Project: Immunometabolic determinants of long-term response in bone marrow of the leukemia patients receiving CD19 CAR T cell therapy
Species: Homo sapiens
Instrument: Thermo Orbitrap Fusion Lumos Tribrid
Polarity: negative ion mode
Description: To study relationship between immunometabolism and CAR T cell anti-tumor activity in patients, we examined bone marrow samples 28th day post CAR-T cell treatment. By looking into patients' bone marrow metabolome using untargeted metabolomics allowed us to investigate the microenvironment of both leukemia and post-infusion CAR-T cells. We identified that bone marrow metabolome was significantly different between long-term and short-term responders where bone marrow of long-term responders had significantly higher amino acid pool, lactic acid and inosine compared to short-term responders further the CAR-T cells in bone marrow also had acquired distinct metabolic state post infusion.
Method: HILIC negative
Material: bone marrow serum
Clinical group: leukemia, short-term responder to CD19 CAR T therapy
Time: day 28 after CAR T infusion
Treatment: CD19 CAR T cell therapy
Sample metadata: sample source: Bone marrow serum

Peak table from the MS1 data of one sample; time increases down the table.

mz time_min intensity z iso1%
540.331 5.24 1.8e5 - -
789.612 5.24 1.1e5 - -
280.116 5.24 1.0e5 - -
540.368 5.24 9.1e4 - -
329.191 5.25 9.5e4 - -
178.296 5.26 1.7e5 - -
687.545 5.27 1.4e5 - -
507.273 5.27 1.2e5 - -
761.582 5.28 1.3e6 1 43
759.567 5.28 9.3e5 1 43
685.530 5.28 1.3e5 1 35
223.170 5.28 8.8e4 - -
432.312 5.29 2.2e5 1 32
747.567 5.29 1.9e5 1 38
311.061 5.29 1.5e5 - -
198.065 5.29 1.0e5 - -
158.065 5.29 7.5e4 - -
137.036 5.30 1.7e5 - -
733.551 5.31 7.7e5 1 47
731.536 5.31 1.6e5 1 38
659.515 5.31 1.3e5 - -
395.144 5.31 1.1e5 - -
500.279 5.32 5.3e5 1 31
526.316 5.32 3.9e5 1 31
260.064 5.32 1.1e5 - -
465.286 5.34 2.1e5 - -
178.295 5.34 1.2e5 - -
310.116 5.34 8.8e4 - -
705.520 5.34 8.4e4 - -
172.958 5.34 1.2e5 - -
232.029 5.34 8.3e4 - -
226.057 5.36 1.4e5 - -
199.038 5.37 1.1e6 1 8
223.095 5.37 2.0e5 - -
209.067 5.37 9.8e4 - -
157.037 5.38 7.4e5 - -
538.352 5.38 6.7e5 1 24
196.048 5.38 3.2e5 - -
251.077 5.38 2.8e5 1 13
464.315 5.38 2.6e5 1 27
335.116 5.38 1.2e5 - -
327.145 5.38 7.8e4 - -
635.381 5.38 7.6e4 - -
173.046 5.38 7.3e4 - -
332.021 5.39 8.1e5 1 19
217.042 5.39 7.0e5 1 15
474.263 5.39 2.1e5 1 23
186.041 5.39 1.9e5 - -
206.067 5.39 1.7e5 - -
447.333 5.39 1.4e5 - -
248.080 5.39 1.2e5 - -
114.031 5.39 1.0e5 - -
419.302 5.39 8.1e4 - -
207.086 5.40 4.8e5 1 12
327.130 5.40 1.0e5 - -
206.082 5.41 6.0e5 - -
253.093 5.41 1.0e5 - -
159.066 5.41 1.0e5 - -
97.004 5.41 7.5e4 - -
277.054 5.42 7.2e5 - -
277.156 5.42 4.0e5 1 22
457.245 5.42 1.2e5 - -
143.035 5.42 1.1e5 - -
626.347 5.43 9.5e5 1 35
236.093 5.43 4.4e5 1 16
628.362 5.43 2.9e5 1 27
552.310 5.43 1.6e5 - -
171.139 5.43 9.6e4 - -
604.362 5.44 1.1e6 1 34
528.310 5.44 7.4e5 1 32
202.108 5.44 2.8e5 - -
245.103 5.44 9.1e4 - -
169.123 5.44 7.3e4 - -
565.363 5.44 7.3e4 - -
195.052 5.45 4.2e5 - -
530.325 5.45 2.4e5 1 36
193.070 5.45 2.1e5 - -
192.067 5.45 2.0e5 - -
280.622 5.45 2.0e5 2 45
73.031 5.45 1.1e5 - -
293.088 5.45 9.8e4 - -
497.168 5.45 8.1e4 - -
624.389 5.45 7.6e4 - -
600.332 5.46 9.0e5 1 32
124.122 5.46 4.7e5 - -
178.296 5.46 2.6e5 - -
98.036 5.46 1.2e5 - -
481.281 5.46 7.4e4 - -
568.363 5.47 1.0e6 1 29
464.315 5.47 5.5e5 - -
494.326 5.47 3.4e5 1 25
526.294 5.47 2.3e5 1 32
135.012 5.47 1.4e5 - -
145.051 5.47 1.0e5 - -
279.233 5.48 1.0e6 1 18
566.347 5.48 2.0e5 1 33
561.332 5.48 2.0e5 - -
622.374 5.48 1.6e5 - -
267.072 5.48 1.5e5 - -
78.959 5.48 1.4e5 - -
564.331 5.48 1.3e5 - -
519.273 5.48 1.3e5 - -
125.036 5.48 1.2e5 - -
224.069 5.48 9.6e4 - -
157.062 5.49 1.2e6 - -
283.103 5.49 1.2e6 1 14
172.098 5.49 5.3e5 1 9
179.056 5.49 4.8e5 - -
462.300 5.49 4.4e5 - -
537.332 5.49 3.7e5 1 23
566.383 5.49 2.7e5 1 43
161.046 5.49 2.2e5 - -
495.273 5.49 1.7e5 - -
173.072 5.49 1.2e5 - -
138.586 5.49 1.1e5 - -
138.590 5.49 9.9e4 - -
309.083 5.49 9.4e4 - -
138.031 5.49 9.3e4 - -
277.217 5.49 8.4e4 - -
100.004 5.49 7.5e4 - -
576.331 5.50 8.1e5 1 28
293.049 5.50 3.9e5 1 10
502.294 5.50 3.2e5 - -
598.374 5.50 2.3e5 1 34
81.046 5.50 1.9e5 - -
530.302 5.50 1.5e5 - -
636.351 5.50 1.2e5 - -
130.087 5.50 1.1e5 - -
436.284 5.51 1.0e6 - -
540.331 5.51 9.0e5 1 30
466.294 5.51 3.8e5 - -
397.223 5.51 2.7e5 - -
540.368 5.52 7.4e5 1 29
466.331 5.52 3.4e5 - -
199.038 5.52 2.9e5 - -
155.002 5.52 2.7e5 - -
487.328 5.52 2.5e5 1 35
477.282 5.53 1.1e6 - -
215.033 5.53 4.3e5 - -
570.342 5.53 1.6e5 1 29
152.023 5.53 1.5e5 - -
217.030 5.53 1.3e5 - -
367.104 5.53 1.1e5 - -
213.017 5.53 1.1e5 - -
250.951 5.54 3.5e5 1 14
265.019 5.54 3.3e5 1 9
108.020 5.54 1.7e5 - -
214.022 5.54 1.4e5 - -
242.052 5.54 1.1e5 - -
296.100 5.54 1.0e5 - -
475.328 5.55 9.7e5 1 27
526.293 5.55 4.7e5 1 26
142.066 5.55 2.1e5 - -
179.038 5.56 2.3e5 - -
186.056 5.56 2.2e5 - -
303.233 5.56 1.0e5 - -
449.255 5.57 7.6e5 1 33
502.293 5.57 5.7e5 1 28
498.263 5.58 1.2e6 1 29
466.294 5.58 2.1e5 - -
160.936 5.58 1.3e5 - -
288.009 5.58 7.7e4 1 31
481.281 5.59 2.7e5 - -
583.257 5.59 2.7e5 1 36
134.895 5.59 2.3e5 - -
558.282 5.59 2.2e5 - -
158.082 5.59 1.8e5 - -
311.186 5.59 8.3e4 - -
136.892 5.59 7.4e4 - -
602.309 5.60 1.2e5 - -
474.263 5.61 1.2e6 1 28
295.113 5.61 1.3e5 2 36
226.978 5.61 8.3e4 - -
241.075 5.62 1.6e5 - -
446.291 5.63 2.7e5 1 30
293.013 5.63 8.3e4 - -
229.069 5.64 1.3e6 1 9
281.088 5.64 3.1e5 1 11
570.342 5.64 2.4e5 1 31
476.183 5.64 1.7e5 1 26
216.034 5.64 1.4e5 - -
188.018 5.64 1.3e5 - -
214.077 5.64 1.0e5 - -
270.005 5.64 9.6e4 - -
321.171 5.64 7.5e4 - -
457.236 5.65 4.4e5 1 25
433.281 5.65 1.6e5 - -
503.323 5.65 1.5e5 - -
160.999 5.65 9.6e4 - -
305.056 5.65 9.1e4 - -
129.036 5.65 8.7e4 - -
215.073 5.66 4.3e5 - -
253.135 5.67 1.4e5 1 16
245.093 5.67 1.1e5 - -
184.098 5.67 7.6e4 - -
581.241 5.68 9.4e5 1 36
185.963 5.68 2.5e5 - -
603.224 5.68 8.0e4 - -
433.236 5.69 2.1e5 - -
510.253 5.70 9.8e5 1 28
